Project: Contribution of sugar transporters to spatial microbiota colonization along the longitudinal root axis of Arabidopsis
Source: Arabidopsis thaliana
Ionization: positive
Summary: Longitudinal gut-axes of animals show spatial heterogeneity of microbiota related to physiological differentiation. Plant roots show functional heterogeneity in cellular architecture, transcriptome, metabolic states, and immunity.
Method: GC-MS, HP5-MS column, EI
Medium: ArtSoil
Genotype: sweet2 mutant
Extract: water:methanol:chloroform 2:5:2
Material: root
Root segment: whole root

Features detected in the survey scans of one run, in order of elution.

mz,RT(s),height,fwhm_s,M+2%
83.1,635,2.1e3,3,-
84.0,635,1.9e3,4,-
195.0,635,1.8e3,2,-
98.0,636,1.9e3,3,-
252.0,636,4.4e3,2,-
209.0,636,2.3e3,2,-
116.0,637,1.6e3,6,-
207.0,637,5.1e3,2,-
187.0,637,1.7e3,2,-
350.1,638,4.1e3,2,-
351.0,639,1.7e3,2,-
142.0,639,1.7e3,2,-
141.0,642,2.0e3,2,-
255.0,643,7.5e3,2,21
229.0,647,1.7e3,1,-
139.0,647,1.6e3,2,-
253.0,647,9.1e3,1,13
179.0,647,8.2e3,2,18
133.0,647,6.3e3,3,-
243.1,647,4.2e3,1,12
225.0,647,4.0e3,1,-
227.0,647,3.9e3,1,-
136.0,647,2.9e3,2,-
269.0,647,2.4e3,1,-
236.9,648,1.7e3,2,-
241.0,648,1.5e3,2,-
142.0,649,6.4e3,1,-
352.1,649,2.7e3,1,-
206.0,649,5.1e3,2,-
283.1,649,3.6e3,2,13
337.1,650,3.2e3,1,13
188.1,652,2.0e3,2,-
97.0,652,2.4e3,3,-
399.0,653,3.5e3,2,-
326.9,653,9.9e3,2,-
415.1,653,8.4e3,2,28
503.1,653,6.1e3,2,-
341.0,653,5.8e3,2,22
327.9,653,3.7e3,2,-
504.1,653,3.5e3,2,-
328.9,653,2.4e3,2,-
505.1,653,2.2e3,2,19
324.9,653,1.6e3,2,-
271.0,654,8.4e3,1,11
98.0,654,2.8e3,3,-
70.1,655,3.2e3,3,-
99.1,655,4.6e3,3,-
71.1,655,1.1e4,3,-
85.1,655,8.7e3,3,-
113.1,655,3.3e3,3,-
101.0,655,1.3e4,2,-
207.0,655,4.2e3,4,-
72.1,655,7.7e3,3,-
221.0,655,6.0e3,2,-
143.0,655,5.9e3,2,24
319.1,655,5.8e3,2,17
305.1,655,3.9e3,2,-
150.0,655,2.9e3,3,-
116.0,655,2.9e3,2,-
119.0,655,2.6e3,2,-
203.0,655,2.5e3,2,-
151.0,655,1.8e3,2,-
265.1,656,1.4e4,2,15
217.1,656,1.2e4,2,17
117.0,656,1.1e4,2,-
263.1,656,1.1e4,2,-
171.0,656,9.2e3,2,19
306.1,656,7.9e3,2,-
135.0,656,4.1e3,3,-
102.0,656,2.2e3,2,-
163.0,656,2.2e3,2,-
222.0,656,1.8e3,2,-
155.1,656,2.2e3,3,-
204.0,656,1.8e3,2,-
84.0,657,3.7e3,2,-
209.0,657,1.6e3,2,-
129.0,658,3.6e3,4,-
243.1,658,2.3e3,1,-
123.1,659,3.2e3,2,-
67.0,659,2.9e3,5,-
95.0,659,2.0e3,2,-
97.1,660,7.0e3,3,-
109.0,660,2.7e3,2,-
98.0,660,1.7e3,4,-
99.1,660,5.2e3,3,-
81.0,660,2.0e3,4,-
83.0,660,1.9e3,4,-
85.1,660,3.0e3,3,-
175.1,661,4.0e3,4,-
86.0,661,2.8e3,4,-
200.0,661,2.0e3,2,-
103.0,661,9.6e3,2,-
146.0,661,4.3e3,2,-
88.0,661,3.1e3,2,-
89.0,661,2.2e3,3,-
102.0,661,2.2e3,2,-
176.0,661,1.7e3,2,-
161.1,662,8.3e3,2,14
172.0,662,1.5e3,2,-
243.1,662,1.2e4,2,12
115.1,662,9.9e3,2,-
100.0,662,8.0e3,2,-
101.0,662,7.3e3,2,-
128.0,662,6.1e3,2,-
111.0,662,3.2e3,2,-
201.0,662,2.3e3,2,-
191.0,662,2.2e3,2,-
145.0,662,2.1e3,2,-
141.0,662,2.3e3,2,-
227.1,662,2.1e3,3,-
221.0,664,2.4e3,2,-
96.1,666,9.0e3,2,-
121.1,666,5.8e3,2,19
70.1,666,5.7e3,2,-
116.0,666,4.0e3,2,-
93.0,666,2.4e3,2,-
229.1,667,1.3e4,2,-
109.1,667,1.2e4,2,-
141.0,667,9.2e3,2,-
72.1,667,9.0e3,2,-
113.1,667,8.2e3,2,-
132.0,667,8.1e3,2,-
201.1,667,7.3e3,2,9
95.1,667,6.1e3,2,-
214.1,667,6.0e3,2,-
71.1,667,4.9e3,2,-
87.0,667,4.9e3,2,-
115.0,667,3.5e3,2,-
137.1,667,3.5e3,2,-
172.0,667,3.2e3,2,-
128.0,667,3.0e3,2,-
101.0,667,2.9e3,2,-
67.0,667,2.9e3,3,-
91.0,667,2.6e3,3,-
171.1,667,2.5e3,2,-
81.0,667,2.4e3,2,-
227.1,667,2.2e3,2,-
228.1,667,2.0e3,2,-
173.1,667,6.6e3,2,-
185.0,667,3.8e3,2,-
61.0,667,3.4e3,2,-
82.1,667,2.3e3,2,-
108.0,667,1.6e3,2,-
208.0,667,3.2e3,2,-
191.0,668,4.4e3,2,-
175.0,669,2.5e3,2,-
174.1,669,1.0e4,2,-
142.1,669,3.8e3,2,-
267.0,669,2.5e3,2,-
349.1,670,2.5e3,2,-
369.1,670,2.4e3,2,13
205.0,670,2.5e3,2,-
217.1,670,4.1e3,2,-
189.0,670,1.5e3,2,-
221.0,671,2.6e3,2,-
114.0,672,3.0e3,2,-
128.0,673,8.2e3,2,-
208.0,673,1.7e3,3,-
348.1,674,3.7e3,2,-
293.1,674,2.3e3,3,-
334.1,675,5.2e3,2,24
70.0,675,4.7e3,3,-
190.1,675,3.2e3,2,-
245.0,675,2.9e3,2,-
244.0,675,2.7e3,2,-
160.0,675,2.5e3,3,-
144.0,675,2.2e3,2,-
306.1,675,1.0e4,1,13
216.1,675,7.6e3,2,-
189.1,675,5.5e3,3,-
292.1,675,4.8e3,2,-
142.0,675,4.5e3,2,-
163.0,675,4.1e3,2,-
349.1,675,3.6e3,2,22
172.0,675,3.6e3,2,-
205.0,675,2.5e3,1,-
221.0,675,2.2e3,2,-
191.0,675,2.0e3,3,-
98.0,675,2.0e3,4,-
99.0,675,2.6e3,3,-
133.0,675,1.3e4,3,-
115.0,675,3.4e3,3,-
214.0,676,4.2e3,2,-
228.1,676,2.8e3,2,-
112.0,676,2.6e3,2,-
121.5,676,8.9e3,2,-
140.0,676,6.4e3,2,-
154.0,676,4.0e3,2,-
86.0,676,3.3e3,3,-
93.6,676,2.6e3,2,-
273.1,676,2.5e3,2,-
141.0,676,2.4e3,3,-
170.0,676,2.0e3,3,-
146.1,676,5.0e3,2,-
171.0,676,2.0e3,2,-
283.1,677,3.3e3,1,15
83.0,677,2.5e3,3,-
222.0,677,2.0e3,2,-
237.1,677,4.6e3,2,-
61.0,677,4.0e3,4,-
96.1,677,3.6e3,2,-
238.0,677,1.7e3,2,-
276.1,677,3.1e3,2,17
82.0,677,1.8e3,3,-
186.0,677,4.0e3,2,-
297.1,677,2.5e3,2,-
224.0,677,2.0e3,1,-
204.0,679,1.5e3,2,-
161.0,679,1.5e3,6,-
232.1,679,6.9e3,2,15
144.5,679,4.6e3,1,-
114.0,679,3.4e3,2,-
100.0,680,1.2e4,2,-
143.0,680,1.2e4,2,-
142.0,680,1.0e4,2,-
133.0,680,9.8e3,2,-
172.1,680,9.7e3,2,-
247.1,680,4.3e3,2,-
217.1,680,4.2e3,2,-
214.1,680,3.8e3,2,-
129.0,680,3.2e3,2,-
87.0,680,3.0e3,3,-
68.0,680,2.6e3,2,-
219.0,680,2.3e3,2,-
102.0,680,2.2e3,3,-
246.1,680,1.4e4,2,-
146.1,680,6.2e3,2,-
144.1,680,5.3e3,2,-
140.0,680,2.8e3,2,-
116.0,680,2.8e3,2,-
218.0,680,1.9e3,2,-
221.0,680,1.6e3,2,-
248.1,680,1.5e3,2,-
88.0,680,1.5e3,3,-
112.0,680,2.1e3,2,-
71.1,680,5.3e3,3,-
85.1,680,4.8e3,3,-
299.0,682,2.5e3,2,16
144.0,683,5.0e3,2,-
381.2,683,1.5e3,2,-
96.1,683,3.8e3,2,-
111.1,683,1.3e4,2,-
115.1,683,1.2e4,2,-
109.1,683,9.1e3,2,-
215.1,683,5.5e3,2,-
217.1,683,4.9e3,2,-
113.0,683,4.8e3,2,-
95.0,683,4.0e3,2,-
129.0,683,3.7e3,2,-
201.1,683,3.5e3,2,-
121.0,683,2.0e3,2,-
185.0,683,2.0e3,3,-
211.0,683,1.7e3,2,-
125.0,683,1.5e3,2,-
218.1,683,1.5e3,2,-
139.1,683,1.0e4,2,26
143.0,683,1.0e4,2,-
216.1,683,8.8e3,2,-
132.0,683,7.4e3,2,-
116.0,683,3.7e3,2,-
145.0,683,2.1e3,2,-
257.1,683,2.1e3,3,-
228.1,683,1.7e3,2,-
227.0,683,1.5e3,2,-
100.0,684,3.5e3,3,-
172.1,684,1.9e3,1,-
171.1,684,6.1e3,2,-
329.1,684,1.7e3,2,-
199.0,684,3.3e3,2,-
66.0,686,1.4e4,207,-
184.0,687,1.1e4,64,-
63.0,687,2.4e3,27,-
235.1,687,1.8e3,2,-
88.0,687,1.6e3,13,-
247.1,688,3.9e3,2,14
191.0,688,3.8e3,3,24
91.0,688,3.3e3,3,-
221.0,688,2.6e3,2,-
151.0,688,2.6e3,3,22
81.0,688,2.0e3,3,-
207.0,688,6.3e3,2,-
175.0,688,3.4e3,2,-
128.0,688,3.0e3,7,-
205.0,688,2.6e3,2,-
179.0,688,2.1e3,2,-
233.1,688,1.7e3,2,-
189.0,688,1.6e3,3,-
124.0,688,1.6e3,2,-
243.1,688,2.0e3,2,-
120.0,688,2.5e3,2,-
66.9,689,2.8e3,3,-
271.0,689,1.6e3,2,14
211.0,691,2.1e3,2,13
342.2,691,1.0e4,1,21
327.0,691,2.1e3,2,-
232.1,691,2.1e3,3,-
142.0,691,2.0e3,2,-
66.9,692,2.6e3,4,-
447.1,692,2.0e3,2,24
205.1,692,2.5e3,2,-
220.1,692,2.4e3,2,-
292.1,692,4.7e3,2,16
217.1,692,3.0e3,2,-
83.0,693,4.1e3,2,-
231.1,693,2.7e3,2,-
317.1,693,2.2e3,2,-
191.0,693,4.0e3,3,-
100.0,696,3.6e3,2,-
243.1,696,2.9e3,2,-
295.1,697,3.8e3,2,-
207.0,697,5.3e3,2,-
341.0,697,3.2e3,2,21
355.0,697,3.2e3,2,24
281.0,697,1.9e3,2,-
207.9,698,1.6e3,2,-
219.1,698,4.6e3,2,-
159.0,699,2.6e3,2,-
83.1,699,3.8e3,2,-
215.0,700,1.9e3,2,-
292.1,701,5.5e3,2,-
220.0,701,3.3e3,2,-
362.1,701,1.8e3,1,-
205.1,702,2.7e3,2,-
66.9,702,2.2e3,4,-
293.1,702,1.5e3,2,-
204.0,702,3.4e3,2,-
383.2,704,3.7e3,2,12
83.1,704,2.8e3,2,-
201.1,704,2.1e3,2,-
169.1,704,3.2e3,2,-
313.1,705,1.6e3,2,-
66.9,705,2.6e3,3,-
299.0,705,1.7e3,2,-
155.0,705,2.3e3,2,-
129.0,705,5.3e3,2,-
156.0,705,2.9e3,2,-
247.0,705,2.1e3,2,-
114.0,705,2.0e3,2,-
100.0,705,4.2e3,2,-
257.1,705,3.4e3,1,-
198.0,705,2.9e3,2,-
185.0,706,2.6e3,7,-
259.0,707,1.6e3,3,-
70.0,707,5.4e3,3,-
110.0,707,6.7e3,3,-
224.0,707,3.4e3,2,-
114.0,708,2.3e3,2,-
91.0,708,9.4e3,2,-
116.0,708,3.0e3,3,-
65.0,708,2.0e3,3,-
250.1,708,9.8e3,2,9
132.0,708,8.0e3,3,-
84.0,708,8.0e3,2,-
104.0,708,3.5e3,3,-
159.0,708,2.4e3,2,-
144.0,708,2.1e3,2,-
146.1,708,8.3e3,2,-
105.0,708,6.2e3,3,-
102.0,709,4.4e3,2,-
153.0,709,2.6e3,2,-
83.1,709,2.3e3,3,-
243.1,709,1.9e3,4,-
187.0,709,1.9e3,2,-
173.1,709,1.9e3,1,-
245.0,709,1.5e3,2,-
204.0,709,1.9e3,2,-
272.1,710,1.7e3,2,-
85.1,713,8.6e3,2,-
99.0,713,3.3e3,2,-
71.1,713,1.1e4,2,-
98.0,713,1.9e3,3,-
116.1,716,9.9e3,2,-
118.0,716,4.2e3,3,-
143.0,716,3.2e3,3,-
157.0,716,2.6e3,3,-
261.1,716,2.2e3,2,-
144.0,716,1.8e3,2,-
145.0,716,2.1e3,2,-
244.0,716,1.9e3,2,-
233.0,716,1.8e3,2,-
234.1,716,1.2e4,2,11
231.1,716,4.3e3,2,-
221.0,716,2.2e3,3,-
141.0,716,2.2e3,2,-
305.1,716,1.8e3,2,-
277.0,716,1.6e3,2,-
191.1,716,5.0e3,3,-
393.1,716,2.1e3,2,-
218.1,717,4.2e3,3,-
219.0,717,1.5e3,3,-
217.1,717,8.3e3,2,-
155.0,718,2.0e3,4,-
129.0,719,4.1e3,6,-
363.1,719,1.6e3,2,-
227.0,719,3.7e3,3,-
253.0,719,2.1e3,4,-
225.0,719,1.9e3,4,-
243.0,720,2.2e3,4,-
211.0,720,1.4e4,4,13
283.0,720,4.5e3,4,-
